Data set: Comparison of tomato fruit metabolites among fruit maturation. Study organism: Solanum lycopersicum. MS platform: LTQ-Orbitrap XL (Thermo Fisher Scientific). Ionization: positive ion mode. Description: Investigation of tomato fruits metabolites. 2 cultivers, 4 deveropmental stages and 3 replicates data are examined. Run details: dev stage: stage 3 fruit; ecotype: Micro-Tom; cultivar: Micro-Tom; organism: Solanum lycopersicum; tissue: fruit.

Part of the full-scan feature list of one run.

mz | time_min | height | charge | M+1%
954.403 | 24.92 | 2.0e5 | - | -
954.028 | 24.92 | 1.4e5 | 2 | 86
1174.497 | 24.92 | 1.4e5 | - | -
1271.870 | 24.92 | 1.3e5 | - | -
1173.956 | 24.92 | 1.2e5 | - | -
898.204 | 24.92 | 1.1e5 | - | -
1175.728 | 24.92 | 1.0e5 | 1 | 51
1091.748 | 24.92 | 1.0e5 | - | -
1273.287 | 24.92 | 9.9e4 | - | -
898.085 | 24.92 | 9.8e4 | - | -
1175.652 | 24.92 | 9.8e4 | - | -
303.050 | 24.92 | 8.3e4 | - | -
1179.581 | 24.92 | 8.1e4 | - | -
1273.455 | 24.92 | 7.8e4 | - | -
1273.372 | 24.92 | 7.4e4 | - | -
1092.033 | 24.92 | 7.2e4 | 1 | 70
1018.899 | 24.92 | 7.2e4 | - | -
1387.493 | 24.92 | 6.8e4 | - | -
403.132 | 24.92 | 5.6e4 | - | -
1279.217 | 24.92 | 4.9e4 | - | -
1390.679 | 24.92 | 4.8e4 | - | -
433.107 | 24.92 | 4.0e4 | - | -
1389.134 | 24.92 | 3.5e4 | - | -
1017.697 | 24.95 | 3.0e5 | - | -
954.216 | 24.95 | 3.0e5 | - | -
1174.265 | 24.95 | 2.5e5 | - | -
1017.563 | 24.95 | 2.0e5 | 3 | 183
954.342 | 24.95 | 1.9e5 | 1 | 18
1090.604 | 24.95 | 1.9e5 | 1 | 64
1174.341 | 24.95 | 1.7e5 | 1 | 43
1017.496 | 24.95 | 1.6e5 | 3 | 177
1174.419 | 24.95 | 1.5e5 | 1 | 63
1091.677 | 24.95 | 1.4e5 | 1 | 72
1092.821 | 24.95 | 1.4e5 | - | -
1096.553 | 24.95 | 1.3e5 | 1 | 65
1174.034 | 24.95 | 1.2e5 | - | -
953.966 | 24.95 | 9.4e4 | - | -
1273.624 | 24.95 | 8.8e4 | 1 | 100
533.195 | 24.95 | 7.6e4 | - | -
1092.894 | 24.95 | 7.5e4 | - | -
1179.428 | 24.95 | 7.4e4 | - | -
1177.115 | 24.95 | 6.8e4 | 1 | 117
1095.325 | 24.95 | 6.7e4 | - | -
1178.039 | 24.95 | 6.4e4 | - | -
1387.402 | 24.95 | 5.5e4 | - | -
1387.769 | 24.95 | 5.4e4 | - | -
1019.834 | 24.95 | 5.1e4 | - | -
899.464 | 24.95 | 4.7e4 | - | -
1090.819 | 24.97 | 1.0e5 | - | -
1174.574 | 24.97 | 9.7e4 | 1 | 89
1090.748 | 24.97 | 8.9e4 | - | -
1271.953 | 24.97 | 8.2e4 | - | -
1274.792 | 24.97 | 7.9e4 | - | -
1178.272 | 24.97 | 7.4e4 | - | -
1175.803 | 24.97 | 7.1e4 | - | -
1090.104 | 24.97 | 6.9e4 | - | -
898.145 | 24.97 | 6.7e4 | - | -
1277.710 | 24.97 | 5.0e4 | - | -
1274.709 | 24.97 | 3.6e4 | 3 | 211
954.279 | 24.99 | 2.1e5 | - | -
1175.498 | 24.99 | 1.1e5 | - | -
1196.606 | 24.99 | 9.4e4 | 1 | 52
781.261 | 24.99 | 8.1e4 | - | -
1271.786 | 24.99 | 7.9e4 | 3 | 177
1272.203 | 24.99 | 7.7e4 | - | -
1271.703 | 24.99 | 6.7e4 | 3 | 176
327.334 | 24.99 | 6.2e4 | - | -
1276.376 | 24.99 | 6.2e4 | - | -
1389.223 | 24.99 | 5.9e4 | - | -
1017.429 | 24.99 | 5.9e4 | - | -
1388.859 | 24.99 | 5.9e4 | - | -
1093.104 | 24.99 | 4.7e4 | - | -
898.264 | 25.02 | 7.1e4 | - | -
1175.959 | 25.02 | 5.9e4 | - | -
1019.233 | 25.02 | 5.7e4 | - | -
831.235 | 25.02 | 5.0e4 | - | -
1066.056 | 25.02 | 4.7e4 | - | -
897.908 | 25.02 | 4.5e4 | - | -
577.374 | 25.06 | 1.2e5 | - | -
581.764 | 25.06 | 6.1e4 | 2 | 69
901.495 | 25.06 | 6.0e4 | - | -
1062.548 | 25.06 | 6.0e4 | 2 | 73
382.831 | 25.06 | 5.3e4 | - | -
256.082 | 25.06 | 5.0e4 | - | -
634.395 | 25.06 | 4.9e4 | - | -
1175.883 | 25.06 | 3.9e4 | - | -
577.855 | 25.06 | 3.8e4 | - | -
121.507 | 25.08 | 3.3e5 | - | -
480.762 | 25.08 | 2.6e5 | 2 | 56
1096.066 | 25.08 | 2.6e5 | 2 | 96
739.427 | 25.08 | 2.1e5 | 1 | 43
384.730 | 25.08 | 2.1e5 | 2 | 46
573.239 | 25.08 | 1.5e5 | 1 | 52
318.709 | 25.08 | 1.4e5 | 2 | 40
768.453 | 25.08 | 1.3e5 | 1 | 48
1068.558 | 25.08 | 1.2e5 | 1 | 44
1083.558 | 25.08 | 1.1e5 | 1 | 56
725.052 | 25.08 | 1.1e5 | 3 | 101
1081.566 | 25.08 | 8.8e4 | 2 | 73
198.880 | 25.08 | 7.7e4 | - | -
568.304 | 25.08 | 7.5e4 | 2 | 60
1101.072 | 25.08 | 7.0e4 | 2 | 100
1078.563 | 25.08 | 6.7e4 | 2 | 186
819.365 | 25.08 | 5.9e4 | - | -
544.278 | 25.08 | 5.6e4 | - | -
372.181 | 25.08 | 4.5e4 | 3 | 103
138.824 | 25.08 | 4.4e4 | - | -
574.762 | 25.08 | 4.3e4 | - | -
728.708 | 25.08 | 3.9e4 | - | -
118.285 | 25.10 | 2.8e5 | - | -
557.774 | 25.10 | 2.4e5 | 2 | 61
1093.060 | 25.10 | 1.9e5 | 1 | 39
573.742 | 25.10 | 1.8e5 | 2 | 44
588.759 | 25.10 | 1.7e5 | 2 | 45
568.765 | 25.10 | 1.4e5 | 2 | 71
569.312 | 25.10 | 1.2e5 | 2 | 48
377.507 | 25.10 | 1.2e5 | 3 | 49
960.517 | 25.10 | 7.9e4 | 1 | 74
159.103 | 25.10 | 7.7e4 | - | -
121.619 | 25.10 | 7.5e4 | - | -
759.453 | 25.10 | 6.9e4 | - | -
719.377 | 25.10 | 6.1e4 | 3 | 73
488.337 | 25.10 | 5.8e4 | - | -
554.768 | 25.10 | 4.4e4 | 2 | 89
1093.515 | 25.10 | 3.6e4 | - | -
532.785 | 25.12 | 2.3e5 | 2 | 73
592.314 | 25.12 | 1.8e5 | 2 | 65
555.279 | 25.12 | 1.2e5 | 2 | 59
118.397 | 25.12 | 1.2e5 | - | -
636.455 | 25.12 | 9.5e4 | - | -
551.763 | 25.12 | 9.5e4 | - | -
649.219 | 25.12 | 9.4e4 | - | -
597.400 | 25.12 | 7.8e4 | - | -
559.744 | 25.12 | 6.5e4 | 2 | 66
474.344 | 25.12 | 5.7e4 | - | -
558.762 | 25.12 | 5.7e4 | - | -
559.241 | 25.12 | 4.5e4 | - | -
295.111 | 25.12 | 4.2e4 | - | -
1166.595 | 25.12 | 3.9e4 | - | -
489.170 | 25.12 | 3.9e4 | - | -
565.761 | 25.14 | 3.2e5 | 2 | 68
1106.538 | 25.14 | 1.2e5 | 1 | 59
543.776 | 25.14 | 1.0e5 | - | -
327.117 | 25.14 | 7.0e4 | - | -
580.770 | 25.14 | 3.9e4 | - | -
562.286 | 25.16 | 1.7e5 | 2 | 47
705.717 | 25.16 | 8.0e4 | 3 | 85
715.049 | 25.16 | 7.0e4 | 3 | 79
989.328 | 25.16 | 3.7e4 | - | -
834.407 | 25.20 | 4.0e4 | - | -
590.405 | 25.25 | 6.7e4 | - | -
431.315 | 25.25 | 4.8e4 | - | -
1046.554 | 25.25 | 4.2e4 | - | -
460.272 | 25.27 | 2.4e5 | 2 | 44
559.756 | 25.29 | 2.5e5 | 2 | 58
100.279 | 25.29 | 2.1e5 | - | -
1064.058 | 25.29 | 1.2e5 | - | -
100.391 | 25.29 | 9.0e4 | - | -
969.035 | 25.31 | 2.5e5 | - | -
539.803 | 25.31 | 2.0e5 | - | -
540.264 | 25.31 | 1.8e5 | - | -
529.759 | 25.31 | 1.1e5 | - | -
458.147 | 25.31 | 8.8e4 | - | -
748.302 | 25.31 | 7.9e4 | - | -
457.165 | 25.33 | 3.2e5 | - | -
544.236 | 25.33 | 3.2e5 | - | -
578.343 | 25.33 | 3.1e5 | 1 | 43
578.325 | 25.33 | 2.8e5 | 1 | 60
325.120 | 25.33 | 2.1e5 | - | -
578.059 | 25.33 | 2.0e5 | - | -
363.496 | 25.33 | 2.0e5 | 3 | 69
711.361 | 25.33 | 2.0e5 | 3 | 99
707.675 | 25.33 | 1.9e5 | 3 | 90
646.024 | 25.33 | 1.5e5 | 3 | 174
131.699 | 25.33 | 1.3e5 | - | -
578.004 | 25.33 | 1.3e5 | - | -
578.122 | 25.33 | 1.2e5 | 2 | 57
552.762 | 25.33 | 1.1e5 | 2 | 61
578.133 | 25.33 | 1.0e5 | - | -
698.023 | 25.33 | 1.0e5 | 3 | 116
577.889 | 25.33 | 1.0e5 | - | -
551.768 | 25.33 | 8.7e4 | - | -
795.522 | 25.33 | 8.6e4 | - | -
414.319 | 25.33 | 6.3e4 | - | -
198.881 | 25.35 | 3.0e5 | - | -
1035.477 | 25.35 | 2.5e5 | - | -
258.890 | 25.35 | 2.0e5 | - | -
189.742 | 25.35 | 2.0e5 | - | -
189.733 | 25.35 | 1.8e5 | - | -
189.736 | 25.35 | 1.8e5 | - | -
189.749 | 25.35 | 1.7e5 | - | -
189.753 | 25.35 | 1.6e5 | - | -
189.725 | 25.35 | 1.6e5 | - | -
189.729 | 25.35 | 1.6e5 | - | -
115.285 | 25.35 | 1.5e5 | - | -
189.717 | 25.35 | 1.5e5 | - | -
189.761 | 25.35 | 1.5e5 | - | -
577.962 | 25.35 | 1.5e5 | 3 | 105
577.907 | 25.35 | 1.4e5 | 3 | 160
189.713 | 25.35 | 1.3e5 | - | -
